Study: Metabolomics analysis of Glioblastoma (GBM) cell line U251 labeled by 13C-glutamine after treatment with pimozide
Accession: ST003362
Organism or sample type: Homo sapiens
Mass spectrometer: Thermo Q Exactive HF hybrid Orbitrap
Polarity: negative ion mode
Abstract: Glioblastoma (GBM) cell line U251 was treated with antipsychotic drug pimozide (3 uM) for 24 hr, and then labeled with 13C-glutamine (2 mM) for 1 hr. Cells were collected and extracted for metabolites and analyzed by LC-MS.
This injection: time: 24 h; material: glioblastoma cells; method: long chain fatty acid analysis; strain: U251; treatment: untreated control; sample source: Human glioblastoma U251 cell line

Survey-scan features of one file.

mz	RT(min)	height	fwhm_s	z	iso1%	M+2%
453.225	14.19	1.2e5	3	1	27	-
683.528	14.19	1.1e5	2	1	49	-
607.474	14.19	1.0e5	2	1	46	-
403.159	14.19	2.0e5	3	1	32	-
629.457	14.19	8.1e4	2	1	39	-
349.239	14.19	7.3e4	3	-	-	-
443.152	14.19	6.8e4	3	1	25	-
224.998	14.19	6.5e4	215	-	-	-
361.189	14.19	6.4e4	5	-	-	-
661.534	14.20	6.9e4	3	-	-	-
388.211	14.20	6.9e4	3	-	-	-
231.087	14.20	5.8e4	4	-	-	-
190.994	14.21	4.9e4	64	-	-	-
419.320	14.21	1.3e5	4	-	-	-
439.210	14.21	8.0e4	3	-	-	-
394.263	14.21	8.4e4	3	1	18	-
383.016	14.21	5.5e4	51	-	-	-
405.305	14.21	1.4e5	3	1	23	-
481.208	14.21	6.3e4	3	-	-	-
455.212	14.22	1.0e5	3	-	-	-
635.528	14.22	2.6e5	3	1	49	-
347.221	14.22	1.3e5	5	-	-	-
325.239	14.22	1.1e5	5	-	-	-
437.026	14.22	6.2e4	42	-	-	-
475.307	14.22	5.5e4	3	-	-	-
445.318	14.22	5.2e4	2	-	-	-
379.159	14.22	6.4e4	4	-	-	-
248.999	14.22	5.0e4	59	-	-	-
361.237	14.23	7.5e4	5	-	-	-
485.283	14.25	3.3e5	5	1	33	-
353.307	14.25	1.3e5	7	-	-	-
451.307	14.25	2.9e5	3	1	28	-
281.239	14.25	1.9e5	3	1	16	18
465.323	14.25	1.8e5	3	1	30	-
561.322	14.25	1.7e5	4	1	34	-
344.979	14.25	6.1e4	20	-	-	-
360.222	14.28	9.0e4	3	-	-	-
354.306	14.28	5.0e4	5	-	-	-
775.409	14.30	5.1e4	7	-	-	-
473.349	14.30	3.0e5	5	1	31	-
457.317	14.30	1.6e5	3	1	27	-
313.239	14.30	5.9e4	4	-	-	-
746.503	14.31	6.3e4	3	1	42	-
323.208	14.32	1.0e5	5	-	-	-
403.216	14.32	5.6e4	5	-	-	-
389.200	14.32	1.0e5	5	-	-	-
451.282	14.32	5.0e4	2	-	-	-
651.353	14.33	9.0e4	5	1	38	-
754.470	14.35	7.7e4	3	1	47	-
518.362	14.35	6.6e4	3	1	33	-
470.288	14.36	7.4e4	6	-	-	-
469.285	14.37	2.6e5	7	-	-	-
560.374	14.37	5.7e4	3	-	-	-
509.433	14.38	2.0e5	3	1	33	-
393.265	14.38	2.4e5	3	1	26	-
407.281	14.38	1.1e5	3	1	32	-
305.240	14.38	5.1e4	3	-	-	-
472.438	14.39	5.5e4	3	-	-	-
458.422	14.39	7.1e4	3	-	-	-
453.314	14.40	6.9e4	3	-	-	-
448.308	14.40	1.2e5	3	1	32	-
493.071	14.41	1.7e5	3	1	49	28
507.087	14.41	8.6e4	3	-	-	-
662.442	14.42	5.0e4	3	-	-	-
648.427	14.42	8.2e4	3	-	-	-
685.545	14.42	9.9e4	3	1	48	-
422.328	14.42	5.5e4	3	-	-	-
415.307	14.42	3.1e5	4	1	27	12
369.302	14.43	2.2e5	3	1	23	-
283.246	14.43	1.8e5	3	1	20	30
282.243	14.43	1.3e5	3	-	-	-
441.279	14.44	1.0e5	4	1	31	-
635.527	14.44	7.5e4	3	1	43	-
419.152	14.44	5.1e4	3	-	-	-
441.180	14.44	5.0e4	4	-	-	-
441.213	14.44	2.0e5	4	1	30	-
581.455	14.44	1.7e5	2	1	45	-
650.370	14.44	1.1e5	6	-	-	-
364.210	14.44	8.6e4	3	-	-	-
752.411	14.44	7.0e4	7	-	-	-
443.238	14.44	6.8e4	3	-	-	-
455.195	14.44	6.1e4	4	-	-	-
762.496	14.44	2.4e5	8	-	-	-
391.264	14.44	9.2e4	2	-	-	-
595.531	14.44	6.9e4	2	-	-	-
750.487	14.44	5.9e4	9	-	-	-
432.984	14.44	5.2e4	9	-	-	-
471.267	14.45	2.8e5	4	-	-	-
429.224	14.45	1.5e5	4	-	-	-
436.977	14.45	7.4e4	11	-	-	-
213.016	14.45	5.9e4	6	-	-	-
456.924	14.45	5.3e4	22	-	-	-
749.484	14.45	1.9e5	9	-	-	-
763.499	14.45	1.0e5	8	-	-	-
239.093	14.45	7.4e4	5	-	-	-
269.004	14.45	6.9e4	12	-	-	-
301.130	14.45	6.1e4	5	-	-	-
427.307	14.46	1.1e5	3	1	28	-
255.026	14.46	8.5e4	9	-	-	-
247.207	14.46	7.3e4	5	-	-	-
315.145	14.46	6.6e4	4	-	-	-
381.247	14.46	5.2e4	4	-	-	-
415.215	14.46	2.3e5	3	1	34	-
273.134	14.46	1.0e5	4	-	-	-
335.221	14.46	9.0e4	3	-	-	-
472.270	14.46	8.8e4	4	1	43	-
227.093	14.46	6.3e4	5	-	-	-
185.082	14.46	5.9e4	6	-	-	-
399.028	14.46	5.2e4	19	-	-	-
367.231	14.46	2.4e5	6	1	24	-
751.408	14.46	1.7e5	7	-	-	-
441.321	14.46	1.1e5	3	-	-	-
201.077	14.46	9.7e4	7	-	-	-
241.108	14.46	9.0e4	5	-	-	-
313.239	14.46	8.5e4	5	-	-	-
714.474	14.46	6.8e4	3	-	-	-
309.171	14.46	6.8e4	4	-	-	-
349.237	14.46	6.4e4	3	-	-	-
323.187	14.46	6.0e4	4	-	-	-
367.159	14.46	6.0e4	3	-	-	-
723.376	14.46	5.7e4	4	-	-	-
243.088	14.46	5.6e4	4	-	-	-
317.161	14.46	5.2e4	5	-	-	-
293.176	14.46	1.6e5	4	1	19	-
351.267	14.46	1.5e5	2	1	28	40
398.214	14.46	1.2e5	3	1	33	-
434.980	14.46	9.4e4	11	-	-	-
255.088	14.46	7.9e4	4	-	-	-
317.125	14.46	7.2e4	7	-	-	-
229.109	14.46	6.0e4	4	-	-	-
319.039	14.46	6.0e4	6	-	-	-
215.093	14.47	1.8e5	5	-	-	-
537.320	14.47	1.1e5	6	-	-	-
345.155	14.47	7.2e4	5	-	-	-
253.145	14.47	7.0e4	4	-	-	-
231.088	14.47	6.9e4	4	-	-	-
199.098	14.47	6.5e4	5	-	-	-
243.124	14.47	6.4e4	3	-	-	-
287.114	14.47	6.3e4	4	-	-	-
313.221	14.47	6.3e4	3	-	-	-
271.119	14.47	6.1e4	5	-	-	-
191.014	14.47	6.0e4	8	-	-	-
359.171	14.47	5.9e4	5	-	-	-
271.002	14.47	5.4e4	151	-	-	-
255.197	14.47	5.3e4	3	-	-	-
299.114	14.47	5.3e4	5	-	-	-
373.187	14.47	5.2e4	5	-	-	-
315.028	14.47	5.0e4	9	-	-	-
403.199	14.47	5.0e4	4	-	-	-
463.365	14.47	2.6e5	3	1	29	-
196.026	14.47	2.1e5	4	-	-	-
639.577	14.47	1.4e5	2	1	41	-
245.103	14.47	1.1e5	4	-	-	-
439.320	14.47	1.1e5	2	1	28	-
257.103	14.47	1.0e5	4	-	-	-
211.098	14.47	7.9e4	4	-	-	-
289.129	14.47	6.2e4	4	-	-	-
213.077	14.47	6.2e4	4	-	-	-
339.291	14.47	6.0e4	3	-	-	-
283.119	14.47	5.8e4	3	-	-	-
223.134	14.47	5.7e4	5	-	-	-
329.161	14.47	5.6e4	3	-	-	-
558.322	14.47	1.6e5	4	1	35	-
259.119	14.47	9.3e4	5	-	-	-
257.005	14.47	7.1e4	183	-	-	-
257.140	14.47	5.3e4	4	-	-	-
418.215	14.47	1.4e5	8	-	-	-
385.188	14.47	9.5e4	4	-	-	-
273.098	14.47	6.2e4	5	-	-	-
223.020	14.48	9.7e4	10	-	-	-
634.411	14.48	7.2e4	8	-	-	-
671.418	14.49	2.6e5	3	1	48	11
734.414	14.49	8.7e4	2	1	40	-
513.310	14.49	1.6e5	7	1	30	-
707.396	14.49	8.0e4	2	1	45	-
429.176	14.49	7.7e4	3	1	39	-
397.237	14.49	1.7e5	3	1	24	-
411.252	14.49	1.1e5	3	1	27	-
736.479	14.51	7.2e4	7	1	49	-
323.260	14.51	5.5e4	4	-	-	-
722.462	14.52	1.3e5	6	-	-	-
428.326	14.52	3.0e5	3	-	-	-
430.333	14.52	1.9e5	3	-	-	-
403.307	14.52	6.8e4	4	-	-	-
256.847	14.52	5.3e4	14	-	-	-
432.339	14.53	1.0e5	3	-	-	-
429.329	14.53	3.2e5	3	-	-	-
431.336	14.53	1.6e5	3	-	-	-
495.309	14.53	4.9e4	3	1	49	-
497.350	14.53	5.5e4	3	1	32	-
409.333	14.54	8.7e4	6	-	-	-
723.466	14.54	5.5e4	6	-	-	-
329.270	14.55	1.6e5	4	1	22	-
607.422	14.56	2.8e5	3	1	40	9
590.408	14.56	4.9e4	3	1	39	-
390.301	14.56	6.3e4	3	-	-	-
440.284	14.57	1.4e5	5	-	-	-
585.366	14.57	1.2e5	3	1	33	-
351.254	14.57	6.5e4	3	-	-	-
351.291	14.58	1.3e5	3	1	25	-
571.349	14.58	7.5e4	3	1	35	-
373.297	14.58	2.8e5	3	1	26	-
564.346	14.58	2.2e5	3	-	-	-
434.337	14.58	1.7e5	5	-	-	-
347.221	14.58	9.0e4	3	-	-	-
291.233	14.58	8.2e4	3	-	-	-
247.207	14.58	6.5e4	6	-	-	-
361.237	14.58	5.4e4	3	-	-	-
359.281	14.59	1.3e5	3	-	-	-
565.348	14.59	8.1e4	3	1	19	-
439.307	14.61	1.1e5	3	1	18	-
453.323	14.61	7.4e4	3	1	23	-
453.360	14.62	8.7e4	3	-	-	-
283.228	14.63	1.5e5	3	1	20	-
327.255	14.63	1.2e5	5	1	23	-
557.337	14.63	7.5e4	5	1	31	-
781.997	14.64	2.4e5	3	1	19	-
774.964	14.64	8.3e4	3	-	-	-
313.239	14.65	6.8e4	11	-	-	-
447.333	14.67	1.8e5	4	1	30	-
433.316	14.67	1.8e5	3	1	24	-
497.094	14.67	5.9e4	2	1	50	71
224.029	14.68	2.0e5	3	-	-	-
225.025	14.68	1.2e5	3	-	-	-
262.976	14.68	7.8e4	17	-	-	-
441.371	14.68	6.6e4	3	1	28	-
735.532	14.68	8.2e4	3	1	46	-
282.244	14.69	1.0e5	3	1	24	-
375.302	14.71	1.1e5	3	-	-	-
455.386	14.71	6.4e4	4	-	-	-
653.407	14.71	7.6e4	3	1	47	-
471.333	14.71	8.4e4	3	1	37	-
356.281	14.72	1.4e5	3	-	-	-
635.545	14.72	1.5e5	2	1	47	-
396.198	14.73	8.2e4	4	-	-	-
395.151	14.73	5.3e4	2	-	-	-
287.032	14.73	6.3e4	5	-	-	-
371.280	14.73	7.1e4	2	-	-	-
211.098	14.73	5.5e4	4	-	-	-
340.212	14.74	1.2e5	1	-	-	-
601.363	14.74	7.8e4	5	-	-	-
317.161	14.74	5.8e4	3	-	-	-
413.201	14.74	2.6e5	2	1	23	-
438.201	14.74	1.4e5	2	-	-	-
317.248	14.74	1.4e5	2	-	-	-
428.310	14.74	1.0e5	3	-	-	-
236.999	14.74	7.7e4	5	-	-	-
243.124	14.74	7.6e4	4	-	-	-
287.114	14.74	6.6e4	3	-	-	-
301.130	14.74	5.9e4	3	-	-	-
406.226	14.74	8.5e4	2	-	-	-
351.221	14.74	9.0e4	6	-	-	-
269.249	14.74	8.6e4	4	-	-	-
229.108	14.74	8.0e4	3	-	-	-
417.281	14.75	2.4e5	3	-	-	-
341.307	14.75	1.7e5	3	-	-	-
610.393	14.75	1.1e5	4	-	-	-
320.220	14.75	1.0e5	4	-	-	-
473.207	14.75	9.3e4	2	-	-	-
329.160	14.75	9.0e4	5	-	-	-
329.005	14.75	8.9e4	2	-	-	-
461.349	14.75	8.7e4	1	-	-	-
391.206	14.75	1.2e5	2	-	-	-
284.999	14.75	1.2e5	5	-	-	-
420.242	14.75	9.7e4	4	-	-	-
418.283	14.75	1.1e5	1	-	-	-
185.006	14.75	6.2e4	1	-	-	-
358.161	14.75	5.0e4	2	-	-	-
616.462	14.75	1.6e5	2	-	-	-
535.463	14.75	1.5e5	3	-	-	-
273.135	14.75	1.1e5	7	-	-	-
421.332	14.75	1.1e5	2	-	-	-
487.226	14.75	1.0e5	7	-	-	-
345.155	14.75	9.1e4	13	-	-	-
187.062	14.75	5.3e4	1	-	-	-
293.208	14.75	4.9e4	2	-	-	-
215.093	14.76	1.6e5	4	-	-	-
216.854	14.76	1.5e5	3	-	-	-
601.443	14.76	1.5e5	5	-	-	-
389.181	14.76	7.4e4	7	-	-	-
377.237	14.76	6.8e4	1	-	-	-
615.459	14.76	3.4e5	5	-	-	-
477.360	14.76	3.1e5	3	-	-	-
627.415	14.76	2.6e5	4	1	46	-
311.169	14.76	2.1e5	3	-	-	-
431.195	14.76	1.9e5	6	-	-	-
212.654	14.76	1.4e5	2	-	-	-
249.018	14.76	7.6e4	4	-	-	-
265.147	14.76	7.3e4	4	-	-	-
254.090	14.76	7.1e4	2	-	-	-
403.198	14.76	6.4e4	6	-	-	-
325.184	14.76	3.2e5	4	-	-	-
596.400	14.76	1.8e5	3	-	-	-
309.172	14.76	7.2e4	4	-	-	-
424.306	14.76	6.7e4	2	-	-	-
683.448	14.76	6.3e4	2	-	-	-
185.082	14.76	6.2e4	8	-	-	-
463.343	14.76	2.4e5	2	1	29	-
381.247	14.76	1.5e5	4	-	-	-
645.388	14.76	8.5e4	3	-	-	-
339.241	14.77	7.6e4	4	-	-	-
202.996	14.77	6.2e4	4	-	-	-
725.390	14.77	3.0e5	5	-	-	-
315.254	14.77	2.6e5	4	-	-	-
303.245	14.77	2.3e5	4	-	-	-
376.130	14.77	1.9e5	4	-	-	-
629.414	14.77	1.3e5	4	-	-	-
418.213	14.77	1.2e5	3	-	-	-
291.210	14.77	1.8e5	3	-	-	-
245.103	14.77	1.7e5	3	-	-	-
339.199	14.77	1.6e5	2	-	-	-
261.253	14.77	1.3e5	2	-	-	-
478.362	14.77	1.3e5	2	-	-	-
675.586	14.77	7.3e4	2	-	-	-
349.011	14.77	6.1e4	7	-	-	-
281.023	14.77	5.4e4	2	-	-	-
514.482	14.77	2.8e5	3	1	39	-
293.177	14.77	2.4e5	5	-	-	-
375.134	14.77	1.7e5	1	-	-	-
561.490	14.77	1.5e5	2	-	-	-
417.180	14.77	1.4e5	5	-	-	-
399.165	14.77	1.3e5	2	-	-	-
235.003	14.77	9.7e4	4	-	-	-
252.996	14.77	6.5e4	1	-	-	-
447.223	14.77	6.3e4	3	-	-	-
267.233	14.78	1.8e5	3	-	-	-
229.108	14.78	6.3e4	3	-	-	-
697.463	14.78	8.8e4	5	-	-	-
315.145	14.78	8.1e4	9	-	-	-
358.161	14.78	7.6e4	2	-	-	-
256.385	14.78	6.2e4	2	-	-	-
321.242	14.78	1.4e5	2	-	-	-
586.368	14.78	1.3e5	2	-	-	-
273.098	14.78	1.3e5	4	-	-	-
613.398	14.78	8.1e4	5	-	-	-
373.187	14.78	6.9e4	7	-	-	-
287.115	14.78	6.2e4	3	-	-	-
212.660	14.78	1.2e5	2	-	-	-
683.448	14.78	6.5e4	2	-	-	-
506.362	14.79	1.7e5	2	-	-	-
267.009	14.79	1.4e5	5	-	-	-
406.226	14.79	9.1e4	3	-	-	-
727.447	14.79	1.1e5	1	-	-	-
313.239	14.80	1.2e5	3	-	-	-
231.087	14.80	9.9e4	5	-	-	-
331.141	14.80	9.1e4	16	-	-	-
359.170	14.80	8.1e4	12	-	-	-
340.211	14.80	1.6e5	2	-	-	-
353.004	14.80	9.1e4	1	-	-	-
501.242	14.80	8.7e4	5	-	-	-
683.382	14.80	8.4e4	2	-	-	-
331.022	14.80	8.1e4	2	-	-	-
309.172	14.80	7.6e4	3	-	-	-
726.394	14.80	8.5e4	6	-	-	-
395.151	14.80	7.9e4	4	-	-	-
289.130	14.80	7.3e4	1	-	-	-
319.038	14.80	7.2e4	10	-	-	-
278.185	14.80	7.2e4	12	-	-	-
229.010	14.80	7.0e4	11	-	-	-
253.145	14.80	6.4e4	2	-	-	-
347.172	14.81	1.0e5	8	-	-	-
239.129	14.81	8.6e4	11	-	-	-
296.998	14.81	8.4e4	23	-	-	-
326.989	14.81	7.3e4	23	-	-	-
213.150	14.81	7.0e4	12	-	-	-
423.008	14.81	6.8e4	23	-	-	-
253.084	14.81	6.7e4	23	-	-	-
339.291	14.81	5.9e4	4	-	-	-
254.991	14.81	5.7e4	1	-	-	-
323.187	14.81	5.2e4	8	-	-	-
250.996	14.81	7.6e4	127	-	-	-
321.018	14.81	7.3e4	83	-	-	-
279.008	14.81	6.7e4	24	-	-	-
297.243	14.81	6.6e4	8	-	-	-
383.016	14.81	6.2e4	12	-	-	-
400.157	14.81	6.0e4	2	-	-	-
271.119	14.81	5.7e4	1	-	-	-
418.214	14.81	5.0e4	5	-	-	-
283.002	14.81	6.7e4	22	-	-	-
368.998	14.81	6.4e4	55	-	-	-
239.092	14.81	5.8e4	11	-	-	-
287.014	14.81	6.1e4	22	-	-	-
349.012	14.82	6.0e4	20	-	-	-
251.014	14.82	5.1e4	10	-	-	-
186.999	14.82	5.1e4	11	-	-	-
384.162	14.82	5.6e4	3	-	-	-
436.979	14.82	5.6e4	6	-	-	-
434.980	14.83	5.8e4	6	-	-	-
283.265	14.83	9.3e4	18	-	-	-
339.009	14.83	8.5e4	23	-	-	-
190.994	14.83	5.2e4	24	-	-	-
737.390	14.85	9.7e4	4	1	35	-
485.348	14.85	9.6e4	4	1	35	-
467.229	14.86	1.3e5	6	1	38	-
493.314	14.88	5.1e4	5	-	-	-
597.547	14.88	2.3e5	5	1	43	11
411.252	14.88	1.1e5	3	1	31	-
396.349	14.88	7.7e4	3	-	-	-
442.234	14.88	5.7e4	4	-	-	-
397.236	14.89	1.6e5	3	1	23	-
